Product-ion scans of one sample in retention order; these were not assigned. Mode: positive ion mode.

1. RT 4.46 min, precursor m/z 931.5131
M/Z	height
931.526	100
929.954	16
929.547	40
929.484	28
929.379	14
928.878	11
928.704	24
928.543	20
928.437	35
927.727	9
872.145	10
844.395	9
843.368	20
837.677	14
799.379	11
797.382	10
783.432	17
778.047	9
717.091	11
715.389	12
632.354	9
559.368	9
489.287	11
446.262	20
438.243	9
349.173	10
297.128	12
229.155	50

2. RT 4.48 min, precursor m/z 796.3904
M/Z	height
757.417	26
683.351	15
629.343	16
621.252	17
573.293	18
572.271	31
568.243	32
547.288	17
486.232	43
484.255	17
458.243	26
437.199	56
373.160	21
344.125	19
318.171	18
312.189	14
277.122	18
243.134	20
232.127	19
230.159	24
229.156	100
215.139	22
213.084	58
169.130	27
141.100	16
136.075	16
120.083	28
86.098	24

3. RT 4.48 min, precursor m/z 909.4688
M/Z	height
909.476	44
907.488	12
906.931	14
801.392	9
663.351	9
572.264	10
567.295	20
566.300	60
548.279	18
544.262	9
539.299	9
538.299	31
522.272	14
498.244	9
498.162	9
486.229	12
453.213	25
440.733	8
425.279	13
413.234	9
370.180	10
345.181	15
344.182	100
288.137	8
249.123	9
221.101	9
215.141	8
86.107	9

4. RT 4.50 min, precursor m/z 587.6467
M/Z	height
587.644	26
522.807	17
517.308	38
442.245	17
438.722	17
414.232	20
397.208	35
379.199	23
376.218	16
358.207	18
343.158	18
342.203	30
330.145	35
329.145	100
313.149	19
298.160	18
276.135	36
263.137	44
229.156	60
229.120	36
214.116	55
205.099	18
200.189	18
197.093	21
186.118	23
165.101	23
136.073	20
120.081	20

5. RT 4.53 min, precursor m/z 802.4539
M/Z	height
802.454	58
800.406	16
800.352	12
658.345	19
657.342	59
639.331	34
630.351	14
544.261	30
529.302	23
528.304	72
500.301	14
490.232	14
416.218	19
415.218	100
388.250	28
388.216	13
387.221	22
357.237	13
356.220	20
314.167	21
303.140	18
302.134	62
275.161	12
243.132	27
199.183	15
197.126	16
173.088	43
102.055	15

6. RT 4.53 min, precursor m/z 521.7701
M/Z	height
513.779	5
513.262	5
512.766	14
470.538	4
417.255	12
400.238	5
360.151	5
314.153	3
279.167	5
270.194	4
268.151	5
267.134	10
263.138	27
250.132	4
249.124	9
245.131	5
243.131	3
227.171	4
225.176	4
217.132	6
213.091	4
201.124	6
200.138	5
159.091	5
129.101	4
121.085	5
120.080	100
86.096	4

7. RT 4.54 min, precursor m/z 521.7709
M/Z	height
513.258	5
512.765	17
503.767	3
417.259	23
389.283	4
360.162	4
358.215	6
356.181	4
295.148	5
279.172	5
268.132	3
267.137	13
264.138	4
263.138	35
250.122	4
249.126	8
245.130	11
243.172	6
225.171	5
217.134	9
213.092	5
211.147	4
201.121	7
172.117	8
159.092	5
121.086	13
120.106	4
120.081	100

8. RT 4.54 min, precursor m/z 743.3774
M/Z	height
741.505	7
741.426	8
741.357	9
739.975	7
723.359	9
671.320	6
634.629	6
602.288	7
576.323	8
571.810	7
523.277	6
500.192	6
465.221	8
429.261	10
364.155	8
330.173	7
328.221	9
283.147	7
280.127	7
249.127	8
245.183	12
229.150	16
229.119	11
216.138	15
215.138	100
166.089	9
120.079	10
86.095	7

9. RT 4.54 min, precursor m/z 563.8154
M/Z	height
509.251	31
449.228	32
425.238	49
401.227	33
399.230	41
397.246	37
380.233	30
368.233	33
351.694	30
312.154	49
302.146	100
294.143	50
286.131	30
284.164	33
263.139	44
254.158	46
243.135	42
229.149	86
225.123	46
202.129	51
173.128	73
168.085	34
155.116	55
132.107	38
121.086	34
120.080	40
110.069	45
86.096	45

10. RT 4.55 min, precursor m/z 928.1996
M/Z	height
928.197	100
925.809	13
925.548	12
925.481	19
925.029	30
924.517	20
924.016	30
920.436	11
915.731	14
882.394	17
880.107	12
878.637	13
876.409	12
860.898	11
800.431	17
782.425	28
779.747	12
752.424	12
742.568	12
687.352	19
561.266	11
559.336	14
557.310	18
543.298	13
521.257	14
265.116	12
215.136	15
187.106	14

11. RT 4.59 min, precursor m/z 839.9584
M/Z	height
839.956	100
838.425	11
837.390	16
836.414	18
829.835	11
808.211	10
795.887	10
792.063	10
783.381	11
765.238	12
760.396	10
724.937	12
702.342	12
624.829	11
618.881	11
593.319	11
582.245	10
539.274	22
495.237	15
456.240	11
441.215	11
440.210	29
376.213	11
344.176	12
229.153	22
228.139	12
215.135	10
201.130	10

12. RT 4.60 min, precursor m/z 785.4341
M/Z	height
785.436	100
783.785	17
783.392	16
719.146	16
702.892	17
702.395	36
701.384	18
678.374	33
647.372	17
646.867	21
646.346	22
645.853	15
589.312	38
575.809	16
554.323	22
504.243	17
499.291	15
426.272	41
314.186	22
313.187	55
279.167	41
229.156	16
215.123	20
214.118	42
201.116	17
186.125	35
184.074	15
120.086	20

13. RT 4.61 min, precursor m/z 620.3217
M/Z	height
617.795	9
611.822	12
565.316	11
564.314	29
563.255	12
554.768	10
546.225	11
518.233	11
477.785	11
442.177	14
417.251	12
376.215	9
334.178	15
329.141	14
294.150	9
288.203	11
263.141	11
263.110	11
236.112	9
235.107	66
230.128	9
229.114	11
228.132	12
219.152	13
208.119	15
207.113	100
120.085	12
86.096	13

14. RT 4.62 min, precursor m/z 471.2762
M/Z	height
461.171	10
456.318	11
455.299	31
444.702	10
417.261	12
414.687	12
392.751	9
388.910	10
374.141	12
342.213	16
315.158	9
296.149	10
261.157	19
256.161	10
243.145	30
239.172	12
235.102	10
234.163	10
233.163	59
230.158	12
229.154	100
228.133	11
227.172	27
223.143	12
136.079	10
129.102	17
120.082	41
86.095	18

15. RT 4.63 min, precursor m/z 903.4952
M/Z	height
903.499	100
901.973	9
900.747	7
900.437	8
899.473	8
896.474	9
875.152	6
874.461	9
846.395	7
843.465	12
820.152	7
797.900	6
785.927	7
633.379	6
605.277	6
602.286	6
589.338	12
588.336	28
478.276	7
477.262	20
441.269	27
413.276	11
358.217	6
342.199	30
300.194	7
229.152	8
229.128	6
213.158	8

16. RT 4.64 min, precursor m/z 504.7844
M/Z	height
490.045	11
462.233	10
432.233	11
421.203	11
373.189	12
357.175	11
339.202	12
279.167	19
262.165	22
261.159	100
245.185	76
244.127	11
240.131	13
234.166	16
233.165	62
229.117	10
227.174	14
226.120	11
225.125	15
201.123	50
189.084	13
173.130	27
166.091	15
143.116	17
129.100	13
120.081	43
114.094	9
86.092	12

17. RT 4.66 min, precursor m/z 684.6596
M/Z	height
682.826	7
682.369	6
681.696	7
672.322	8
659.137	6
635.112	7
602.626	10
599.295	7
457.283	9
441.279	6
438.726	6
357.197	7
342.206	9
332.114	15
326.205	7
248.104	10
247.147	8
247.110	100
233.094	9
229.156	21
204.068	7
203.066	18
202.081	7
189.086	10
175.073	7
136.078	9
129.102	11
86.093	12

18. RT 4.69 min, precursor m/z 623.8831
M/Z	height
622.355	15
622.022	50
621.328	13
619.362	11
604.987	12
551.312	10
524.915	10
508.321	11
498.337	10
497.827	11
453.413	10
362.207	11
302.169	19
272.164	13
267.146	12
248.115	10
247.108	31
235.111	14
229.119	14
216.139	10
215.137	38
187.143	100
185.161	12
157.132	16
143.115	16
120.084	13
86.096	11
72.083	12

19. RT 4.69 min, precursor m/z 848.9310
M/Z	height
848.924	49
846.482	12
846.393	24
807.995	34
802.897	16
802.657	16
802.410	34
802.164	17
774.641	16
774.616	12
774.386	67
774.136	48
773.878	20
760.914	11
703.367	10
684.388	11
640.337	11
589.335	15
583.316	11
571.251	10
543.247	11
497.263	13
458.241	13
300.192	63
215.157	11
189.121	26
187.106	100
159.111	18

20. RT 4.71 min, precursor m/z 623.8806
M/Z	height
622.030	16
620.352	5
554.309	6
529.201	5
514.805	4
477.275	5
414.178	5
398.214	6
328.187	7
303.170	5
285.142	5
270.127	4
268.127	4
249.104	8
248.115	6
247.111	100
234.125	7
229.151	5
215.141	12
213.154	11
201.124	6
199.104	4
187.145	17
186.164	4
185.163	16
171.075	4
159.093	6
129.064	5

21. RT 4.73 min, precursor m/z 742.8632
M/Z	height
742.863	100
734.854	7
734.349	12
677.398	7
677.327	7
580.261	6
579.259	6
565.316	9
564.315	31
560.335	4
512.302	5
480.191	6
463.167	6
462.189	9
452.195	6
448.223	10
435.170	10
434.182	7
417.245	8
333.122	18
288.202	11
247.088	5
246.088	33
201.069	5
132.101	6
120.080	6
104.052	6
86.098	5

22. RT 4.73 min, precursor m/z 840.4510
M/Z	height
838.934	10
838.405	18
838.136	10
837.763	11
837.462	11
837.407	24
837.212	12
831.449	14
809.103	12
757.394	11
756.906	24
708.334	10
682.837	10
602.255	13
571.322	22
570.813	35
554.304	12
540.288	37
539.280	100
494.251	15
487.286	14
441.209	24
440.214	84
350.169	10
268.129	12
243.174	10
243.147	12
229.157	11

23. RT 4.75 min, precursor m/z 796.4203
M/Z	height
796.416	100
793.393	17
793.015	12
789.237	14
754.659	12
727.318	12
714.872	26
714.386	30
713.884	22
704.859	13
701.880	14
700.440	13
684.056	12
666.309	15
657.847	15
657.341	13
607.521	12
605.837	12
572.297	29
519.239	14
489.273	11
459.209	34
441.203	12
426.213	16
346.126	27
245.194	14
217.082	19
159.093	11

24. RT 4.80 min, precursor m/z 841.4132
M/Z	height
841.409	100
839.447	8
832.923	4
832.414	5
797.902	5
797.389	9
796.890	8
790.376	7
773.336	4
757.907	4
745.383	9
703.853	13
696.354	5
677.278	7
668.829	5
668.345	7
616.354	4
611.793	4
460.238	6
449.223	9
448.218	15
349.152	13
347.156	12
331.143	5
321.161	5
276.118	14
202.082	9
187.072	9

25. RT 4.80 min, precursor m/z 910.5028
M/Z	height
907.957	7
907.439	6
889.922	5
845.909	5
819.408	5
717.706	6
685.352	6
684.362	5
683.358	9
682.354	51
655.364	13
654.355	25
584.290	12
583.293	10
497.752	5
487.235	20
486.234	100
458.238	29
426.275	7
425.278	28
374.156	8
373.152	33
229.153	57
216.092	6
170.136	6
169.133	72
137.086	5
136.074	8

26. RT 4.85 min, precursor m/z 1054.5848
M/Z	height
1054.585	100
1036.571	4
925.493	6
924.488	21
923.486	35
922.009	5
792.371	4
790.380	4
762.433	9
761.430	20
760.427	43
662.359	7
661.363	7
647.337	5
637.390	5
636.369	5
632.390	7
631.382	29
590.317	5
560.349	6
519.297	11
518.298	29
490.310	6
419.224	6
405.211	4
348.195	7
187.126	4
183.151	5

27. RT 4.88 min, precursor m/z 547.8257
M/Z	height
496.321	5
490.218	7
485.287	6
471.711	5
469.250	7
466.326	5
451.141	4
439.292	5
429.230	6
417.974	5
383.265	4
301.170	5
273.175	8
272.176	8
269.185	5
268.170	6
229.152	100
229.121	7
201.121	11
198.134	4
185.124	6
183.148	5
173.128	26
173.093	5
159.090	8
129.104	7
110.071	4
97.060	5

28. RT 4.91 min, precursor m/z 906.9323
M/Z	height
906.931	100
904.939	19
904.450	27
898.935	10
895.966	8
894.101	7
852.873	8
810.423	8
807.238	7
770.381	11
769.882	7
769.385	10
767.375	7
745.379	12
728.397	7
718.389	8
693.295	7
649.302	7
616.336	7
580.257	9
539.814	7
476.221	9
458.205	7
348.158	7
294.162	8
258.112	7
215.144	7
159.063	7

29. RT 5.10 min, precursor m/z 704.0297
M/Z	height
704.033	82
698.682	14
698.354	19
698.023	20
697.693	14
669.334	10
661.366	11
660.356	20
636.999	10
448.219	38
373.189	13
350.155	17
349.151	100
339.291	14
332.128	16
331.141	28
321.151	11
302.146	12
230.160	14
229.154	90
207.114	12
202.081	86
184.075	28
174.087	55
157.061	20
121.084	11
120.082	31
86.098	14

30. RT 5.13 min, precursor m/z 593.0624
M/Z	height
589.925	12
580.551	12
548.662	9
540.281	14
534.265	13
513.262	11
509.293	10
481.273	13
389.692	10
349.187	12
346.192	11
300.676	10
285.139	10
245.125	26
243.130	12
231.098	10
218.262	9
218.132	10
217.135	100
203.110	11
172.113	19
166.090	18
165.107	11
136.075	20
120.083	12
104.053	20
86.099	21
84.082	19

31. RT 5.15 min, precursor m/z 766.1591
M/Z	height
766.164	100
763.548	15
751.994	14
750.402	12
739.740	11
736.907	14
729.624	14
725.909	11
721.918	16
721.379	12
707.329	11
695.375	12
672.110	13
670.354	19
661.822	17
658.850	11
628.884	12
615.298	12
597.588	13
539.636	13
538.231	13
521.230	11
299.118	13
166.082	16
129.102	26
127.087	16
115.087	11
113.056	15

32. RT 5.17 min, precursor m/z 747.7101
M/Z	height
747.707	100
742.382	8
742.035	12
741.698	11
734.354	6
703.375	13
677.318	6
666.009	5
660.851	5
580.257	5
579.263	9
517.307	6
480.190	10
463.175	7
462.181	8
435.166	16
434.185	5
334.125	6
333.119	23
315.111	8
247.090	7
246.091	41
229.060	10
202.088	6
201.069	13
120.082	8
104.052	13
86.096	5

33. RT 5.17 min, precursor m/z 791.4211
M/Z	height
791.421	100
789.742	15
789.399	7
788.861	6
785.751	6
762.161	6
761.914	9
706.529	5
702.723	6
691.750	6
665.863	6
663.376	9
607.555	8
606.594	10
606.549	31
605.549	44
603.534	6
573.279	6
530.329	5
512.761	6
493.255	5
302.150	6
221.124	8
215.139	5
205.095	6
197.168	6
184.074	7
86.091	5

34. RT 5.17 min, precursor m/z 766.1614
M/Z	height
766.160	100
764.413	8
762.827	5
762.616	5
761.650	7
752.346	6
736.739	5
736.659	5
729.647	5
707.867	5
701.734	11
673.406	5
669.347	5
663.372	8
644.681	7
608.894	6
549.172	5
498.302	5
456.322	5
418.198	6
401.311	5
328.193	5
286.111	5
264.099	6
229.161	5
166.117	5
136.077	6
129.102	12

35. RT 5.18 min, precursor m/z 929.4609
M/Z	height
929.458	100
927.099	10
926.975	21
926.520	10
926.474	11
921.235	11
912.964	9
865.953	11
855.427	11
847.401	16
839.086	12
838.467	10
836.981	9
833.129	10
821.086	12
819.438	12
809.423	9
786.424	11
655.582	15
631.810	9
512.940	10
403.214	12
345.194	9
281.148	10
271.133	10
206.131	13
203.099	9
123.119	10

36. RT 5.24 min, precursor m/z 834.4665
M/Z	height
834.467	100
832.472	10
780.812	8
779.372	8
776.423	9
775.479	14
775.436	13
703.894	8
703.411	9
690.314	8
663.392	13
662.392	33
648.282	9
629.915	9
616.398	8
564.322	11
563.325	25
519.216	13
452.251	8
451.249	14
450.236	51
390.182	19
322.141	26
253.127	8
245.180	10
234.120	13
120.078	7
110.069	11

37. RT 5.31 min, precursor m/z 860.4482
M/Z	height
860.448	39
852.941	26
852.433	26
851.936	75
851.437	47
846.034	16
842.943	13
778.916	38
778.419	65
777.909	100
727.382	33
708.393	23
701.866	15
670.861	35
670.359	50
614.318	18
607.346	20
604.816	30
494.261	95
476.232	19
382.177	16
381.180	94
267.135	16
216.100	52
171.109	15
171.079	18
166.085	19
86.096	12

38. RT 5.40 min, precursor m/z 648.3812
M/Z	height
640.375	8
599.357	8
598.357	12
570.364	6
485.268	5
470.262	10
467.262	7
428.244	8
400.250	9
385.205	5
383.227	7
342.233	7
315.166	14
300.151	3
297.156	4
287.170	6
245.133	9
245.100	4
230.158	13
229.153	100
222.123	4
217.136	10
203.103	4
202.082	10
201.122	5
129.101	6
120.087	3
86.097	6

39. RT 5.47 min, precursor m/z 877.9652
M/Z	height
877.957	24
794.446	32
793.449	37
787.425	19
778.922	47
778.421	94
777.922	100
777.357	37
731.396	17
730.886	18
730.379	28
721.882	36
721.378	58
687.364	28
686.871	30
678.285	19
630.828	28
630.320	21
594.354	26
515.232	30
495.283	54
383.196	17
382.197	84
295.164	83
216.095	55
201.122	26
182.080	23
86.096	23

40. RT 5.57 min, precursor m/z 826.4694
M/Z	height
826.470	100
824.870	18
822.453	11
819.128	10
818.459	11
780.672	12
779.363	15
761.458	10
760.486	18
759.482	28
747.035	11
733.410	10
727.731	11
673.900	10
666.290	14
646.405	12
547.333	27
520.215	11
519.221	17
435.240	20
434.244	32
391.191	22
372.195	12
306.150	25
262.114	17
259.101	11
229.151	16
184.075	16

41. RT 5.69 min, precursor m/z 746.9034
M/Z	height
744.916	8
744.575	8
744.173	19
743.919	33
743.665	15
743.407	11
742.893	9
738.558	8
710.227	8
702.594	11
701.886	8
695.384	7
674.918	9
609.680	8
606.561	20
605.548	47
604.554	13
603.535	37
506.298	10
471.253	9
470.767	9
432.720	9
343.238	10
283.129	15
272.168	7
236.115	8
184.073	100
159.085	11

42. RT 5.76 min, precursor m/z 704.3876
M/Z	height
704.389	31
699.577	6
689.637	4
671.345	4
659.305	5
659.146	5
647.561	5
642.362	4
640.736	4
563.538	10
562.524	6
561.521	20
483.726	4
466.785	5
466.281	6
447.198	4
370.221	4
364.255	11
340.293	12
339.286	36
338.284	6
279.269	8
274.272	5
222.122	4
217.134	18
185.077	6
184.074	100
175.121	4

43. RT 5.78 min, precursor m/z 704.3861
M/Z	height
704.387	39
702.542	7
699.382	5
699.176	4
671.935	3
625.546	4
625.009	3
620.851	4
601.356	4
564.541	3
562.533	4
561.522	13
385.292	3
365.261	5
364.266	8
341.296	4
340.291	11
339.291	32
315.153	3
290.161	4
279.264	5
231.103	5
217.138	16
185.076	5
184.073	100
175.116	5
111.074	5
86.094	4

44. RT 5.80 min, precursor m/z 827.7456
M/Z	height
825.513	15
825.372	29
809.224	14
775.433	11
752.841	17
752.338	21
717.081	13
707.692	12
700.351	12
667.791	12
667.386	12
667.272	22
665.394	15
454.216	14
434.763	12
413.242	13
384.218	15
279.113	20
277.152	22
268.164	14
253.120	100
249.164	16
203.099	28
195.964	13
184.074	17
157.136	12
136.075	65
86.098	23

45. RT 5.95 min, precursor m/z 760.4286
M/Z	height
724.356	7
701.968	7
692.719	9
664.682	8
650.323	8
649.064	7
619.592	9
618.585	7
616.592	9
605.284	7
578.513	8
577.514	41
546.977	7
520.665	7
520.507	11
366.135	27
339.289	16
338.282	9
292.097	13
275.109	7
274.088	16
264.266	12
217.136	9
204.088	24
185.074	10
184.073	100
168.063	7
126.058	10

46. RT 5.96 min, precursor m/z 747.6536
M/Z	height
737.861	5
731.761	5
714.419	5
669.288	4
616.564	4
609.513	8
607.546	9
606.551	14
605.549	31
604.548	15
603.526	20
603.366	5
562.534	5
550.810	4
387.290	4
361.275	10
283.126	5
258.148	6
228.986	4
204.085	5
201.126	4
198.120	4
187.074	4
185.076	10
184.072	100
182.080	7
129.102	4
120.083	5

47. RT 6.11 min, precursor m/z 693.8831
M/Z	height
693.880	16
691.927	4
691.408	4
690.872	5
660.891	5
650.023	6
644.990	6
633.907	4
586.295	5
551.482	4
476.130	4
459.236	4
450.020	4
438.225	11
438.194	10
437.194	100
423.167	5
407.198	5
364.725	5
361.269	5
334.291	4
279.111	7
216.106	4
184.076	18
143.087	4
133.104	4
130.064	4
99.092	4

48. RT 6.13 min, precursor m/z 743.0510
M/Z	height
673.339	6
613.798	6
605.549	40
604.532	36
603.534	100
602.523	8
601.520	22
539.289	7
536.252	14
519.266	6
453.166	11
438.192	21
437.193	72
415.213	15
366.145	6
356.227	8
339.285	10
329.157	12
327.136	8
314.146	10
290.148	6
287.184	6
267.116	8
185.165	6
184.071	67
161.091	6
136.075	13
104.098	6

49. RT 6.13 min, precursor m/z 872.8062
M/Z	height
872.800	39
847.945	12
834.127	27
833.778	18
793.443	20
790.092	40
738.908	13
722.405	14
566.815	15
462.341	100
462.239	21
458.206	17
457.213	39
456.167	16
455.173	60
454.172	25
453.167	46
438.194	18
437.193	38
418.225	14
343.201	49
306.145	34
295.116	13
215.138	12
187.145	18
137.057	28
104.052	14
101.071	13

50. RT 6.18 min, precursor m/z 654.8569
M/Z	height
615.836	12
589.332	14
575.337	59
535.268	12
527.772	12
509.293	13
489.956	12
474.284	14
462.241	18
452.243	14
446.272	13
438.193	27
437.193	100
415.228	14
361.702	26
344.206	13
343.197	66
330.145	12
276.135	29
247.142	24
216.139	13
215.140	35
191.125	16
187.145	72
171.108	17
121.084	27
120.080	83
101.072	38

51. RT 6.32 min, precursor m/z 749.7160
M/Z	height
749.709	16
747.599	35
746.607	26
744.052	5
667.289	9
612.540	18
611.533	32
609.525	6
607.569	8
606.554	25
605.547	51
484.283	10
419.225	11
392.288	36
389.304	19
387.289	7
364.256	8
362.277	15
361.270	99
348.192	9
307.298	5
278.156	11
277.154	23
249.158	38
203.099	7
185.077	5
184.071	100
136.077	15

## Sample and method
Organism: Homo sapiens
MS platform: maXis
Study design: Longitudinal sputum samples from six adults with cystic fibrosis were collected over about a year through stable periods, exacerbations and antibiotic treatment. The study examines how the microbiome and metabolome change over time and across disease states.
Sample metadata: method: Bruker maXis Impact II, C18 reversed-phase LC-MS/MS; clinical group: cystic fibrosis; material: sputum; extract: ethyl acetate and methanol
Title: Longitudinal CF Sputum Samples
Keywords: Cystic Fibrosis
MassIVE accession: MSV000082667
